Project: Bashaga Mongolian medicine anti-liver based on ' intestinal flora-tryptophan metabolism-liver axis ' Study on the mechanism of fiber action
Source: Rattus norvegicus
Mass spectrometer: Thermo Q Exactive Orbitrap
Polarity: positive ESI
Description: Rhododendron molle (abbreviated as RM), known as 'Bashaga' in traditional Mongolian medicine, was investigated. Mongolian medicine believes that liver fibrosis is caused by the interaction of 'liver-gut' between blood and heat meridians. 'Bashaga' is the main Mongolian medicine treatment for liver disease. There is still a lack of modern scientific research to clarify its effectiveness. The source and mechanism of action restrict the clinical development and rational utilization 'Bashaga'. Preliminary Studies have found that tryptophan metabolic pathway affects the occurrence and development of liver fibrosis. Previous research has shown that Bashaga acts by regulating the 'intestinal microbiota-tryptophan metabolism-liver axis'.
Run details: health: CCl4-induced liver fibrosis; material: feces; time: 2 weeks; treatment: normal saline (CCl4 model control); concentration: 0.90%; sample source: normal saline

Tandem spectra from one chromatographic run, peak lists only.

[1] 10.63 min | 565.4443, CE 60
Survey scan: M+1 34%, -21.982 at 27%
m/e, Abundance
51.0254, 2.1
89.0608, 3.3
98.1193, 3.0
152.1513, 3.2
214.9219, 2.7
293.2088, 35.3
295.2245, 28.8
423.3122, 3.1
565.4438, 100.0

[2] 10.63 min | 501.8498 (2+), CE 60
m/e, Abundance
71.0863, 33.7
74.2486, 5.4
75.0007, 6.4
85.1017, 13.6
87.0446, 11.7
89.0604, 100.0
92.3030, 32.6
133.0862, 49.1
144.4518, 7.0
177.1119, 8.3
333.1884, 7.9
377.2130, 10.8
469.5052, 7.9
481.2575, 7.6
525.2866, 10.7
569.3126, 16.0
613.3426, 34.2
620.5573, 7.9
657.3622, 28.0
701.3898, 14.5
809.5540, 14.1
859.5226, 8.0
920.0483, 8.5

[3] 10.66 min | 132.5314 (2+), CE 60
m/e, Abundance
57.9358, 2.1
59.9311, 6.0
79.9975, 2.8
86.9417, 2.5
88.0049, 12.8
88.5036, 3.5
88.5068, 4.5
89.0026, 84.0
89.5040, 6.1
90.0013, 7.1
97.0101, 14.7
97.5123, 9.3
98.0078, 100.0
98.5089, 6.0
99.0064, 6.0
99.5128, 3.9
100.0143, 3.5
100.5105, 34.1
101.0113, 2.4
107.0130, 10.2
109.5159, 10.1
112.0184, 3.3
115.9644, 13.8
116.9736, 3.9
117.9599, 78.2
118.9679, 24.4
119.9575, 4.9
135.9703, 23.4
140.9756, 5.1
158.9861, 2.8

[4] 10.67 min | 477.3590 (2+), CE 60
m/e, Abundance
71.0499, 2.5
71.0863, 19.0
73.0293, 29.9
73.0657, 7.4
83.0863, 2.5
85.1019, 9.7
87.0449, 15.4
89.0604, 100.0
92.3065, 2.0
98.9233, 2.0
102.0679, 4.0
117.0910, 2.2
124.0807, 3.4
133.0861, 40.2
155.0989, 2.4
177.1122, 15.8
775.2543, 2.2

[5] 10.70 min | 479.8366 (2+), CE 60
m/e, Abundance
69.0707, 6.7
71.0863, 30.9
76.4556, 5.6
85.1016, 11.3
87.0448, 7.9
89.0604, 100.0
92.3022, 11.7
92.3075, 9.6
97.1016, 6.7
98.0964, 6.9
130.6187, 5.4
133.0860, 52.1
158.7498, 6.0
161.0978, 5.6
177.1116, 24.1
303.2944, 5.8
306.7011, 5.2
336.1262, 5.8
352.5107, 5.2
417.6073, 6.4
438.3455, 39.3
439.3542, 12.4
456.0797, 6.3
457.5986, 6.4
525.2878, 23.6
569.3101, 44.6
570.3201, 7.3
613.3406, 29.5
657.3639, 25.9
701.3851, 9.1
702.4088, 7.1
721.5023, 7.4
745.4138, 10.5
765.5260, 6.4
809.5588, 9.2
941.6285, 8.0

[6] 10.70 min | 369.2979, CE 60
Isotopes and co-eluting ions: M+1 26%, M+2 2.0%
m/e, Abundance
55.0550, 3.9
57.0708, 2.3
67.0551, 4.1
81.0705, 3.9
82.9336, 3.0
91.0546, 4.5
95.0861, 3.4
105.0710, 2.8
107.9675, 2.2
149.0541, 2.8
369.2982, 100.0

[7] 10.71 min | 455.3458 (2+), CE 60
m/e, Abundance
69.0708, 6.8
71.0864, 23.9
73.0292, 30.1
73.0657, 6.4
80.0552, 3.6
85.1019, 12.0
87.0447, 15.6
89.0604, 100.0
92.3053, 6.7
102.0677, 2.8
133.0861, 38.9
146.0944, 2.1
177.1123, 12.0

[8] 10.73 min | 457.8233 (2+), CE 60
m/e, Abundance
65.3500, 4.1
67.0165, 4.4
69.0708, 16.7
71.0864, 41.8
71.8242, 3.8
73.0656, 7.2
81.0707, 7.0
83.0863, 6.0
85.1017, 19.3
87.0447, 9.7
89.0604, 100.0
92.3065, 31.2
97.1017, 4.7
105.0705, 4.4
132.7160, 3.9
133.0861, 38.4
149.0794, 4.7
166.0890, 5.1
177.1127, 14.7
217.9065, 4.9
219.4698, 4.0
333.1883, 8.0
377.2151, 9.6
392.5972, 4.7
481.2625, 16.0
525.2886, 25.6
569.3151, 48.5
570.3154, 6.5
613.3391, 31.5
657.3671, 22.2
701.3898, 16.3
721.5082, 16.6
765.5256, 5.9
766.5397, 5.7
897.6058, 9.6
898.6021, 6.5

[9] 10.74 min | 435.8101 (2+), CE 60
m/e, Abundance
71.0864, 51.2
80.1992, 8.6
89.0605, 100.0
89.5225, 8.7
92.3048, 30.0
97.0304, 8.4
119.5077, 9.1
123.0443, 9.6
133.0861, 39.2
148.6654, 8.6
153.0553, 10.7
177.8784, 9.1
186.5856, 9.2
200.2374, 42.1
218.1540, 45.9
396.3437, 12.8
463.0946, 10.9
481.2620, 17.0
525.2887, 38.8
569.3160, 18.5
613.3392, 19.2
657.3703, 15.8
721.4933, 17.5
853.5764, 30.5

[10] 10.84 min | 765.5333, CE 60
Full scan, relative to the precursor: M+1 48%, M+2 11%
m/e, Abundance
59.0501, 3.3
85.0595, 3.2
99.8899, 2.8
422.1260, 3.5
765.5319, 100.0

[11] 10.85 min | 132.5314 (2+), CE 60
m/e, Abundance
59.9311, 7.9
73.0292, 2.1
79.9973, 2.9
86.9418, 2.4
88.0049, 14.6
88.5033, 2.7
88.5067, 6.1
89.0026, 90.6
89.5038, 5.7
90.0011, 7.6
92.3061, 2.4
97.0101, 14.9
97.5121, 9.1
98.0078, 100.0
98.5086, 7.6
99.0063, 7.8
99.5127, 4.4
100.0149, 4.0
100.5105, 32.7
100.9573, 2.5
101.0115, 2.5
107.0129, 11.9
109.5157, 12.9
112.0178, 3.6
115.9644, 15.5
116.9721, 4.4
117.9598, 81.0
118.9678, 26.0
119.9574, 5.5
135.9702, 21.8
140.9756, 4.9
158.9862, 2.7

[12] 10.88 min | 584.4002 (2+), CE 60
m/e, Abundance
81.0343, 3.1
81.0707, 4.7
82.0511, 2.0
83.0499, 4.0
85.1020, 4.2
85.6590, 2.2
87.0447, 19.9
87.6160, 2.8
89.0603, 33.0
91.0548, 2.7
93.0705, 3.1
95.0495, 2.5
95.0861, 5.1
99.0445, 11.3
103.3743, 2.3
105.0702, 2.7
111.0448, 3.6
119.0861, 3.1
133.0861, 17.6
155.0704, 2.6
177.1113, 4.1
200.6992, 2.4
220.1231, 2.6
283.2632, 100.0
284.2664, 16.6
438.6540, 2.3
666.7032, 2.3

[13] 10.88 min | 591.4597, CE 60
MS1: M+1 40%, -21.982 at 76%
m/e, Abundance
55.9963, 1.9
59.9195, 2.2
80.1129, 2.6
133.8401, 2.2
293.2087, 43.4
321.2399, 28.3
386.0131, 2.6
421.1626, 2.6
520.9760, 2.9
530.2299, 2.8
574.5706, 2.5
591.4589, 100.0

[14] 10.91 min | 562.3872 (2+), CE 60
m/e, Abundance
79.0551, 2.1
81.0706, 9.1
83.0499, 3.4
83.0863, 2.9
85.1017, 2.5
87.0447, 18.5
89.0603, 30.2
92.3061, 9.6
94.1116, 2.1
95.0860, 9.2
99.0446, 10.9
102.2177, 2.1
111.0444, 3.1
133.0860, 12.1
155.0707, 3.7
177.1123, 2.5
283.2632, 100.0
284.2672, 12.8
529.7741, 2.0

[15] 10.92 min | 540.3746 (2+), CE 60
m/e, Abundance
81.0706, 8.2
83.0500, 6.7
83.0862, 4.1
85.1018, 5.8
87.0447, 20.5
89.0604, 32.2
92.3023, 5.6
95.0860, 5.7
99.0446, 12.6
111.0444, 5.6
133.0862, 16.5
155.0700, 5.0
177.1125, 2.2
283.2632, 100.0
284.2664, 13.9

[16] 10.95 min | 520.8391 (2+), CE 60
m/e, Abundance
81.0709, 8.0
82.3767, 2.1
83.0498, 2.7
83.0861, 3.7
85.1019, 5.0
87.0448, 4.6
89.0602, 16.4
92.3009, 3.4
92.3063, 7.1
95.0861, 12.0
97.1016, 2.2
99.0445, 10.6
102.0588, 2.0
115.1238, 2.1
133.0866, 4.9
133.8513, 2.5
248.9593, 2.1
283.2630, 100.0
284.2665, 12.6
301.8021, 2.2
415.1900, 2.7
509.6504, 2.1
565.2898, 2.6
653.3365, 2.6
741.3875, 63.4
742.3923, 17.5
785.4124, 23.8
786.4175, 4.3
803.5119, 4.5
804.5108, 2.4
847.5327, 10.0
891.5636, 4.4
892.5652, 2.6
1023.6296, 3.4
1024.6407, 3.3

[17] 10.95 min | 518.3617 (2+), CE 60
m/e, Abundance
73.0292, 2.9
81.0706, 8.4
83.0499, 6.0
83.0862, 2.3
85.1018, 2.5
87.0447, 18.0
89.0604, 38.7
92.3045, 6.3
95.0864, 9.7
99.0446, 11.9
109.1013, 5.2
111.0444, 6.3
133.0866, 16.7
155.0703, 5.8
283.2315, 2.8
283.2632, 100.0
284.2673, 13.6

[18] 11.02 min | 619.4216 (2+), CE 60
m/e, Abundance
87.0447, 15.7
89.0604, 37.6
91.0550, 2.4
92.3016, 2.4
93.0704, 5.9
95.0499, 5.2
95.0858, 10.0
97.1017, 2.9
99.0447, 16.1
109.1017, 3.0
111.0446, 6.4
121.1014, 2.2
133.0861, 15.6
177.1120, 2.5
309.2787, 100.0
310.2825, 14.8

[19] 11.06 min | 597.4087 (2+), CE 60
m/e, Abundance
83.0499, 5.9
83.0862, 8.5
87.0448, 23.4
89.0604, 36.7
92.3064, 5.4
93.0704, 8.3
95.0499, 2.1
95.0862, 11.7
97.1018, 5.6
99.0446, 18.0
107.0857, 2.4
109.1017, 5.5
111.0447, 8.3
121.1016, 5.3
133.0861, 18.3
155.0700, 2.5
177.1117, 4.5
309.2787, 100.0
310.2823, 15.0

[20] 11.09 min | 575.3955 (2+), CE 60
m/e, Abundance
81.0706, 25.7
83.0498, 7.6
83.0862, 11.1
87.0447, 20.8
89.0604, 43.4
91.0548, 7.1
92.3023, 3.3
93.0707, 8.3
95.0495, 4.2
95.0860, 15.6
97.1019, 6.9
99.0447, 20.0
105.0703, 3.2
107.0860, 4.7
109.1016, 6.3
111.0445, 6.9
121.1015, 5.1
123.1172, 3.1
125.0601, 3.0
131.0704, 3.4
133.0862, 16.9
135.1169, 4.8
155.0702, 5.0
177.1124, 4.1
309.2788, 100.0
310.2820, 14.8

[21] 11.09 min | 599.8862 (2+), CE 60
m/e, Abundance
83.0500, 3.4
83.0862, 12.2
87.0447, 45.4
89.0604, 38.1
91.0548, 4.2
92.3025, 14.4
92.3076, 4.4
93.0706, 11.8
95.0494, 3.8
95.0863, 13.3
97.0523, 3.4
99.0446, 20.5
102.1660, 3.2
109.1014, 5.6
117.4054, 3.3
133.0862, 12.8
135.1173, 4.2
182.3743, 3.3
284.8740, 3.1
309.2792, 100.0
310.2832, 18.7
349.1950, 3.3
653.3307, 4.6
697.3575, 5.9
741.3878, 6.4
835.1638, 3.1
873.4625, 86.9
874.4686, 27.5
904.2390, 3.3
917.4826, 12.3
918.4937, 3.7
961.5839, 11.1
1005.6313, 5.2
1042.3119, 3.7
1046.2861, 4.3
1049.6530, 12.1

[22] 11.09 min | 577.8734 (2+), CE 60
m/e, Abundance
81.0708, 23.9
83.0861, 14.2
87.0448, 4.8
89.0602, 16.1
92.1605, 3.6
92.3016, 4.0
92.3065, 8.3
93.0707, 16.9
95.0498, 4.6
95.0861, 20.4
97.1018, 3.8
99.0446, 21.8
107.0865, 3.7
109.1015, 7.0
111.1186, 2.9
117.7531, 3.4
123.9266, 3.1
127.5413, 3.0
235.2507, 4.0
309.2792, 100.0
310.2816, 7.8
391.1949, 4.5
423.8984, 3.7
489.2471, 3.8
582.3691, 4.3
697.3623, 4.1
741.3906, 12.6
795.7073, 3.6
829.4383, 86.6
830.4381, 28.9
873.4622, 17.7
874.4618, 7.0
917.5802, 5.9
961.5993, 5.8
982.8129, 3.9
1137.7047, 4.6

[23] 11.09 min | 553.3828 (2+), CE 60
m/e, Abundance
79.0550, 10.9
81.0707, 19.1
83.0498, 7.4
83.0862, 9.9
87.0447, 22.2
89.0604, 41.6
91.0549, 5.2
92.3069, 3.7
93.0704, 8.0
95.0499, 4.2
95.0860, 14.6
97.1018, 4.5
99.0446, 21.2
107.0861, 2.3
109.1019, 7.7
111.0443, 7.4
121.1014, 4.9
125.0601, 4.0
133.0861, 20.3
135.1170, 4.4
177.1122, 6.0
309.2788, 100.0
310.2832, 13.3

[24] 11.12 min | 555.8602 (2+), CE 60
m/e, Abundance
79.0550, 13.5
80.4848, 3.4
81.0706, 27.4
83.0497, 5.0
83.0862, 12.0
87.0449, 4.7
87.2684, 4.1
88.2512, 3.0
89.0602, 29.9
91.0545, 3.2
92.3046, 16.7
93.0704, 14.0
94.8876, 3.6
95.0862, 19.2
97.1020, 5.1
99.0448, 21.6
109.1019, 6.2
116.9485, 3.2
121.1017, 5.2
133.0862, 11.7
181.2603, 2.8
309.2785, 95.9
310.2825, 15.3
349.1833, 3.5
653.3352, 4.0
683.4742, 3.9
785.4115, 100.0
786.4092, 24.1
829.4315, 34.9
830.4369, 4.6
873.5562, 12.3
917.5795, 5.7
961.6044, 6.2
1093.6810, 12.1
1094.6758, 4.7

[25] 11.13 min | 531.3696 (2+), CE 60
m/e, Abundance
79.0550, 16.7
81.0706, 20.1
83.0499, 9.0
83.0862, 15.4
87.0447, 25.4
89.0604, 49.8
91.0550, 3.5
92.3051, 9.4
93.0706, 10.2
95.0497, 6.3
95.0861, 17.1
97.1018, 3.4
99.0445, 20.8
109.1016, 8.0
111.0446, 10.4
121.1012, 2.7
125.0601, 2.4
129.0547, 2.7
131.0696, 2.2
133.0860, 21.8
135.1175, 2.6
155.0700, 6.1
177.1124, 8.9
309.2792, 100.0
310.2833, 14.2
974.5887, 2.0

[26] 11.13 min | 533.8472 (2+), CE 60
m/e, Abundance
79.0550, 14.3
81.0706, 26.9
82.3768, 3.5
83.0498, 5.4
83.0862, 17.0
87.0447, 10.5
89.0604, 22.9
91.0549, 12.7
93.0703, 18.3
95.0498, 3.2
95.0861, 18.5
97.0652, 3.3
97.1018, 5.4
99.0445, 19.4
107.0858, 3.3
109.1016, 10.0
121.1016, 4.1
133.0862, 3.3
135.1165, 3.1
146.0965, 3.8
309.2787, 86.2
310.2840, 16.5
609.3065, 4.7
653.3341, 4.2
741.3873, 100.0
742.3893, 29.5
785.4086, 39.2
786.4142, 9.4
799.3255, 3.1
829.5271, 5.4
873.5482, 9.6
874.5527, 3.8
917.5806, 12.6
961.6029, 3.9
1049.6456, 9.4
1050.6636, 5.4

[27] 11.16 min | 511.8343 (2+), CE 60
m/e, Abundance
71.0863, 8.1
73.0293, 14.3
77.4848, 3.3
79.0551, 17.0
81.0707, 32.8
83.0501, 3.3
83.0862, 21.3
89.0605, 42.0
91.0550, 8.3
92.3046, 3.9
93.0706, 20.6
95.0498, 3.3
95.0862, 24.6
97.1018, 15.4
99.0445, 20.8
107.0860, 4.3
109.1014, 3.5
121.1014, 11.9
133.0862, 11.9
135.1169, 2.7
190.0862, 4.1
305.1563, 2.8
309.2786, 95.6
310.2816, 15.0
553.8171, 3.0
697.3616, 100.0
698.3641, 22.2
741.3860, 62.4
742.3872, 11.3
785.4980, 11.6
829.5231, 17.5
830.5227, 3.9
873.5508, 13.3
874.5496, 3.0
1005.6423, 22.4
1006.6293, 10.3

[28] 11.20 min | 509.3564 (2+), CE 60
m/e, Abundance
71.8090, 2.4
73.0291, 5.7
76.3470, 2.6
79.0550, 14.4
81.0706, 30.2
83.0498, 11.0
83.0862, 21.3
87.0448, 30.4
89.0605, 42.8
91.0543, 2.7
93.0704, 9.0
95.0499, 5.0
95.0862, 24.9
97.1015, 4.4
99.0447, 28.0
101.1694, 2.4
107.0859, 3.8
109.1017, 5.8
111.0445, 9.4
115.6611, 2.1
121.1016, 5.3
133.0861, 23.0
144.5796, 2.3
155.0697, 3.7
177.1120, 3.6
309.2786, 100.0
310.2823, 14.9
441.7851, 3.0
447.3451, 3.7
712.0538, 2.7
873.7171, 2.7

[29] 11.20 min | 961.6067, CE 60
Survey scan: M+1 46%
m/e, Abundance
106.8465, 4.9
129.8580, 0.6
141.0818, 0.8
281.3289, 0.8
548.7458, 0.8
583.0198, 0.7
744.4425, 0.8
961.6072, 100.0

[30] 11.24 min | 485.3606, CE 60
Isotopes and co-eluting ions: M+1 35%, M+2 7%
m/e, Abundance
53.9289, 3.4
78.9163, 1.9
87.0446, 4.5
107.9666, 2.3
167.0845, 2.2
485.3610, 100.0

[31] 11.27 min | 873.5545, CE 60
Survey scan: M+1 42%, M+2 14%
m/e, Abundance
67.0959, 1.5
97.0563, 2.5
97.0621, 4.4
98.8706, 1.3
136.1067, 1.3
246.9572, 1.7
382.2197, 1.4
557.6436, 1.6
762.4881, 1.5
873.5545, 100.0

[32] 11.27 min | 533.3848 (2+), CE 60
m/e, Abundance
79.0550, 14.0
81.0705, 19.0
83.0863, 15.3
87.0448, 13.7
89.0604, 52.7
91.0550, 2.7
92.3018, 3.2
93.0705, 13.0
95.0862, 21.5
97.1018, 5.5
99.0445, 5.4
107.0862, 5.2
107.9676, 4.9
109.1016, 5.5
121.1014, 7.0
133.0862, 28.6
135.1172, 2.1
146.0972, 2.6
177.1124, 7.4
309.2788, 100.0
310.2827, 13.9
741.3843, 9.4

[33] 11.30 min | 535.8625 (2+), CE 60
m/e, Abundance
79.0549, 18.5
81.0707, 21.3
83.0863, 16.1
84.0969, 4.1
89.0604, 22.3
95.0859, 21.5
96.3394, 3.9
109.1015, 5.5
121.4165, 4.1
121.6486, 4.9
157.3385, 4.1
250.1446, 4.1
309.2786, 100.0
310.2814, 18.1
528.5264, 4.2
585.1708, 4.9
618.6633, 4.5
745.4196, 79.2
746.4241, 21.0
789.4455, 29.3
790.4503, 5.2
921.8494, 4.5
1049.6630, 9.7
1053.6824, 5.8

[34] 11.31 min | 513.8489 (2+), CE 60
m/e, Abundance
73.0292, 4.0
74.6860, 2.5
76.4650, 2.6
77.9328, 4.0
78.0443, 2.6
79.0549, 17.8
81.0707, 30.2
83.0862, 18.6
87.0446, 11.7
89.0603, 22.8
91.0547, 10.4
92.3004, 4.8
92.3066, 15.6
93.0704, 16.6
95.0861, 33.7
97.1019, 3.8
99.0438, 3.4
107.0861, 5.0
109.1018, 12.7
121.1015, 4.8
133.0859, 4.8
135.1170, 5.6
177.1117, 3.8
290.0561, 2.8
309.2787, 87.8
310.2828, 11.1
569.3130, 3.2
701.3925, 100.0
702.3965, 23.8
745.4189, 42.3
746.4202, 14.7
789.5289, 3.6
833.5567, 10.3
877.5820, 5.3
1005.6274, 9.8
1009.6611, 11.6

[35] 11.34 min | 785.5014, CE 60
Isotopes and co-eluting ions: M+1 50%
m/e, Abundance
59.0502, 3.5
61.0360, 2.3
85.0130, 2.7
101.9223, 2.9
139.9698, 3.1
151.1672, 2.7
191.1528, 3.0
217.2631, 3.1
328.3113, 3.2
458.8092, 2.9
547.7460, 3.4
583.5867, 3.4
785.5014, 100.0

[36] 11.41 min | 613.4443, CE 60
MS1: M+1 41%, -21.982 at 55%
m/e, Abundance
81.0341, 5.3
92.8677, 6.3
222.8954, 6.7
333.2384, 7.0
613.4418, 100.0

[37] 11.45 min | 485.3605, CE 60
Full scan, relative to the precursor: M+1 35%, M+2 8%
m/e, Abundance
59.0500, 8.9
61.0737, 5.1
67.0550, 6.4
87.0447, 9.4
174.0428, 5.3
219.1123, 10.7
485.3607, 100.0

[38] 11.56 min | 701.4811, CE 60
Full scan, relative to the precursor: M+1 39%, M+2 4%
m/e, Abundance
55.0553, 2.1
59.0499, 3.5
77.9426, 3.1
250.0253, 3.2
296.1539, 2.6
514.8550, 2.8
701.4804, 100.0

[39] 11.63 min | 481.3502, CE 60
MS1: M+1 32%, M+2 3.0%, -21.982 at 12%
m/e, Abundance
53.4837, 4.0
92.3019, 2.2
92.3078, 1.3
295.1992, 0.9
481.3504, 100.0

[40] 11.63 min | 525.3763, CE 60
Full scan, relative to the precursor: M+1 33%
m/e, Abundance
73.0290, 1.1
134.8720, 0.9
309.8009, 0.8
445.7291, 0.9
472.0763, 0.9
525.3766, 100.0
